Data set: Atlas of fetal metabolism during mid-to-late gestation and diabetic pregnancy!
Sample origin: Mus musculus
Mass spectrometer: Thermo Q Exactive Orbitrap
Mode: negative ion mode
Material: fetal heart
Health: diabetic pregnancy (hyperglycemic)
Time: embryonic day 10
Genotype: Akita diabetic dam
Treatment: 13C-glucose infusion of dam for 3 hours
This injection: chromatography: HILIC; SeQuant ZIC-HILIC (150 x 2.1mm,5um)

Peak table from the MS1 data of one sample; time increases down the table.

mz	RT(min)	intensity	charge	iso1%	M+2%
299.1488	3.63	3.7e4	-	-	-
330.0851	3.63	3.6e4	-	-	-
197.0570	3.63	3.2e4	-	-	-
253.1285	3.63	2.7e4	-	-	-
175.0597	3.68	1.9e5	-	-	-
117.0177	3.68	1.8e5	-	-	-
153.0288	3.68	1.6e5	-	-	-
239.0578	3.68	1.1e5	-	-	-
385.1271	3.68	7.7e4	-	-	-
221.0295	3.68	5.1e4	-	-	-
123.0185	3.68	3.6e4	-	-	-
100.0025	3.74	1.0e5	-	-	-
256.1544	3.74	8.4e4	-	-	-
72.9916	3.74	7.3e4	-	-	-
402.1518	3.74	5.1e4	-	-	-
94.9887	3.79	1.4e5	-	-	-
190.0705	3.79	1.0e5	-	-	-
208.1176	3.79	5.9e4	-	-	-
167.0335	3.79	5.5e4	-	-	-
314.0997	3.79	5.3e4	-	-	-
400.1359	3.79	4.3e4	-	-	-
208.0601	3.79	3.0e4	-	-	-
140.0337	3.79	2.4e4	-	-	-
112.0500	3.84	1.4e5	-	-	-
302.9859	3.84	1.0e5	-	-	-
169.0856	3.84	7.6e4	-	-	-
144.0286	3.84	7.4e4	-	-	-
103.0663	3.84	3.5e4	-	-	-
193.0806	3.84	2.9e4	-	-	-
398.1200	3.84	2.8e4	-	-	-
184.0447	3.84	2.6e4	-	-	-
138.0289	3.84	2.6e4	-	-	-
205.0353	3.84	2.2e4	-	-	-
89.0312	3.90	3.4e5	-	-	-
179.0101	3.90	1.8e5	-	-	-
92.0418	3.90	1.5e5	-	-	-
142.0493	3.90	1.5e5	-	-	-
302.0637	3.90	6.7e4	-	-	-
103.0420	3.90	5.6e4	-	-	-
205.0703	3.90	3.0e4	-	-	-
292.1390	3.90	2.6e4	-	-	-
215.1274	3.95	4.0e5	1	13	-
89.0001	3.95	3.0e5	-	-	-
298.1048	3.95	2.9e5	-	-	-
82.9526	3.95	1.8e5	-	-	-
158.0806	3.95	8.6e4	-	-	-
235.0710	3.95	7.3e4	-	-	-
84.9497	3.95	6.4e4	-	-	-
216.0864	3.95	6.1e4	-	-	-
198.0141	3.95	6.1e4	-	-	-
168.0122	3.95	5.7e4	-	-	-
103.0508	3.95	5.5e4	-	-	-
253.0853	3.95	4.8e4	-	-	-
103.0106	3.95	3.9e4	-	-	-
293.1748	3.95	2.8e4	-	-	-
221.0109	3.95	2.8e4	-	-	-
172.9564	3.95	2.3e4	-	-	-
249.1485	3.95	2.3e4	-	-	-
265.1071	3.95	2.3e4	-	-	-
220.1455	3.95	2.1e4	-	-	-
190.0504	4.00	3.3e5	1	23	10
120.9930	4.00	1.8e5	-	-	-
168.0231	4.00	8.9e4	-	-	-
110.0231	4.00	8.8e4	-	-	-
193.0492	4.00	8.6e4	-	-	-
300.1230	4.00	8.4e4	-	-	-
263.0931	4.00	7.6e4	-	-	-
182.9873	4.00	7.4e4	-	-	-
189.0544	4.00	7.4e4	-	-	-
179.0196	4.00	7.1e4	-	-	-
201.0561	4.00	7.0e4	-	-	-
147.0434	4.00	6.9e4	-	-	-
121.0472	4.00	6.3e4	-	-	-
92.9997	4.00	6.1e4	-	-	-
122.9658	4.00	4.6e4	-	-	-
90.0034	4.00	4.6e4	-	-	-
204.0662	4.00	3.8e4	-	-	-
266.1030	4.00	3.7e4	-	-	-
91.0064	4.00	3.5e4	-	-	-
142.0349	4.00	3.4e4	-	-	-
210.0793	4.00	3.3e4	-	-	-
305.0866	4.00	3.2e4	-	-	-
254.1022	4.00	3.2e4	-	-	-
503.2163	4.00	3.1e4	-	-	-
180.0322	4.00	3.0e4	-	-	-
202.0707	4.00	2.8e4	-	-	-
166.0290	4.00	2.7e4	-	-	-
448.1738	4.00	2.5e4	-	-	-
359.1231	4.00	2.3e4	-	-	-
166.0644	4.00	2.3e4	-	-	-
168.0569	4.00	2.1e4	-	-	-
160.0599	4.05	4.1e5	1	7	-
187.0404	4.05	3.4e5	-	-	-
181.0257	4.05	3.3e5	-	-	-
196.0271	4.05	2.1e5	1	13	-
89.0161	4.05	2.1e5	-	-	-
89.0108	4.05	1.8e5	-	-	-
164.0337	4.05	1.8e5	-	-	-
89.0273	4.05	1.8e5	-	-	-
186.0440	4.05	1.0e5	1	22	104
182.9352	4.05	8.8e4	-	-	-
103.0267	4.05	7.6e4	-	-	-
189.0472	4.05	7.2e4	-	-	-
193.0606	4.05	7.0e4	-	-	-
121.0448	4.05	6.6e4	-	-	-
363.0795	4.05	6.0e4	-	-	-
232.0862	4.05	5.1e4	-	-	-
103.0348	4.05	4.5e4	-	-	-
150.0214	4.05	4.0e4	-	-	-
285.0791	4.05	3.9e4	-	-	-
116.9579	4.05	3.4e4	-	-	-
296.0988	4.05	3.3e4	-	-	-
180.0651	4.05	3.1e4	-	-	-
120.0438	4.05	3.0e4	-	-	-
199.0372	4.05	2.9e4	-	-	-
273.1334	4.05	2.8e4	-	-	-
199.0269	4.05	2.8e4	-	-	-
166.0761	4.05	2.5e4	-	-	-
89.0454	4.10	3.3e5	-	-	-
92.0431	4.10	2.2e5	-	-	-
154.0241	4.10	1.7e5	-	-	-
92.0561	4.10	1.5e5	-	-	-
178.0164	4.10	1.5e5	-	-	-
90.0170	4.10	1.3e5	-	-	-
115.0020	4.10	1.0e5	-	-	-
92.0386	4.10	8.4e4	-	-	-
238.1264	4.10	7.7e4	-	-	-
90.0286	4.10	6.3e4	-	-	-
90.0488	4.10	4.8e4	-	-	-
91.0527	4.10	3.7e4	-	-	-
187.0056	4.10	3.1e4	-	-	-
300.1440	4.10	2.8e4	-	-	-
245.1019	4.10	2.6e4	-	-	-
238.0424	4.10	2.6e4	-	-	-
257.1019	4.10	2.4e4	-	-	-
137.0228	4.16	2.1e5	-	-	-
233.0825	4.16	1.8e5	1	22	15
236.0926	4.16	1.0e5	-	-	-
245.0766	4.16	7.7e4	-	-	-
126.0292	4.16	7.1e4	-	-	-
135.0816	4.16	6.7e4	-	-	-
135.0489	4.16	6.4e4	-	-	-
179.0544	4.16	5.0e4	-	-	-
162.0214	4.16	4.7e4	-	-	-
135.0697	4.16	4.3e4	-	-	-
235.0964	4.16	3.6e4	-	-	-
309.1348	4.16	3.5e4	-	-	-
243.0609	4.16	3.4e4	-	-	-
178.0529	4.16	3.3e4	-	-	-
364.0834	4.16	3.1e4	-	-	-
205.0352	4.16	2.9e4	-	-	-
239.1121	4.16	2.9e4	-	-	-
269.1020	4.16	2.7e4	-	-	-
164.0934	4.16	2.6e4	-	-	-
355.0963	4.16	2.6e4	-	-	-
149.0544	4.16	2.5e4	-	-	-
87.0436	4.21	3.7e5	-	-	-
92.0422	4.21	2.9e5	-	-	-
171.0032	4.21	2.7e5	-	-	-
279.1245	4.21	1.6e5	-	-	-
202.1071	4.21	1.5e5	-	-	-
92.0254	4.21	1.2e5	-	-	-
239.0387	4.21	1.0e5	-	-	-
148.0598	4.21	8.3e4	-	-	-
382.0516	4.21	5.2e4	-	-	-
377.1405	4.21	4.9e4	-	-	-
365.0865	4.21	4.3e4	-	-	-
172.0600	4.21	4.0e4	-	-	-
224.0915	4.21	3.9e4	-	-	-
175.0234	4.21	3.8e4	-	-	-
278.1284	4.21	3.8e4	-	-	-
166.9559	4.21	3.2e4	-	-	-
328.0439	4.21	3.2e4	-	-	-
184.9511	4.21	2.8e4	-	-	-
229.0705	4.21	2.2e4	-	-	-
194.0193	4.21	2.1e4	-	-	-
89.0332	4.26	3.2e5	-	-	-
116.0337	4.26	1.9e5	-	-	-
89.0344	4.26	1.6e5	-	-	-
89.0176	4.26	1.3e5	-	-	-
206.0452	4.26	1.0e5	-	-	-
71.0123	4.26	1.0e5	-	-	-
89.0347	4.26	1.0e5	-	-	-
250.0356	4.26	9.1e4	-	-	-
182.9543	4.26	7.7e4	-	-	-
213.1118	4.26	7.2e4	-	-	-
162.0756	4.26	7.0e4	-	-	-
92.0371	4.26	6.0e4	-	-	-
78.9939	4.26	5.7e4	-	-	-
122.0707	4.26	5.4e4	-	-	-
195.0860	4.26	5.0e4	-	-	-
174.0756	4.26	4.7e4	-	-	-
571.1566	4.26	3.7e4	-	-	-
170.0444	4.26	3.3e4	-	-	-
239.0913	4.26	2.9e4	-	-	-
267.0500	4.26	2.9e4	-	-	-
135.0294	4.26	2.8e4	-	-	-
155.0446	4.26	2.5e4	-	-	-
111.0072	4.26	2.4e4	-	-	-
141.0290	4.26	2.3e4	-	-	-
